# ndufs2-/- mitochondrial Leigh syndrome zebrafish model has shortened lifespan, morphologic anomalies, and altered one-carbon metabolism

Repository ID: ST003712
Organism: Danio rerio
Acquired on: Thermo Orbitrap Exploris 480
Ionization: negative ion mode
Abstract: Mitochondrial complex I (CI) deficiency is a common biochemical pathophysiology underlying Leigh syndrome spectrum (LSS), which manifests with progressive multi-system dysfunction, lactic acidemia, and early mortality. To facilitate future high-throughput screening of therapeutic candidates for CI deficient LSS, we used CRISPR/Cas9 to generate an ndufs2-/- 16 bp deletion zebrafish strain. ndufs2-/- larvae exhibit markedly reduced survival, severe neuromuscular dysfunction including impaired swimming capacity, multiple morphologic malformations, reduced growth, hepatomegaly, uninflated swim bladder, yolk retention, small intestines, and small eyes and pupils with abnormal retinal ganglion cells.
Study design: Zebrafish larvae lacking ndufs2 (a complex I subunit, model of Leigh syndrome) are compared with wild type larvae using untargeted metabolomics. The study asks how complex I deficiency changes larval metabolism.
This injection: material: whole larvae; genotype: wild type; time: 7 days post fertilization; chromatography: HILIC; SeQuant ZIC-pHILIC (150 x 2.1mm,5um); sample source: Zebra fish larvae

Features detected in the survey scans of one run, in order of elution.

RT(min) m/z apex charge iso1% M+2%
3.28 181.054 2.4e5 - - -
3.28 265.042 1.6e5 - - -
3.28 144.067 1.4e5 - - -
3.28 169.015 1.2e5 - - -
3.28 118.970 1.2e5 - - -
3.30 294.180 2.6e5 - - -
3.30 298.239 1.2e5 - - -
3.33 216.015 2.1e5 - - -
3.33 765.529 1.5e5 - - -
3.35 114.937 8.3e5 - - -
3.35 192.998 5.7e5 - - -
3.35 149.992 3.8e5 - - -
3.35 206.083 3.0e5 - - -
3.35 201.077 3.0e5 - - -
3.35 99.009 2.6e5 - - -
3.35 197.082 1.5e5 - - -
3.35 193.001 1.3e5 - - -
3.38 269.042 6.7e5 - - -
3.38 126.936 6.1e5 - - -
3.38 130.958 3.4e5 - - -
3.38 174.955 2.2e5 - - -
3.38 225.052 1.9e5 - - -
3.38 745.524 1.8e5 - - -
3.38 100.004 1.5e5 - - -
3.38 245.104 1.3e5 - - -
3.38 185.155 1.3e5 - - -
3.38 267.234 1.2e5 - - -
3.38 118.051 1.2e5 - - -
3.40 261.135 5.8e5 - - -
3.40 266.152 5.7e5 - - -
3.40 460.911 3.0e5 - - -
3.40 508.888 3.0e5 - - -
3.40 431.230 2.8e5 - - -
3.40 257.240 2.3e5 - - -
3.40 196.065 2.3e5 - - -
3.40 187.048 1.6e5 - - -
3.40 164.036 1.6e5 - - -
3.40 130.932 1.4e5 - - -
3.40 142.021 1.3e5 - - -
3.40 226.022 1.2e5 - - -
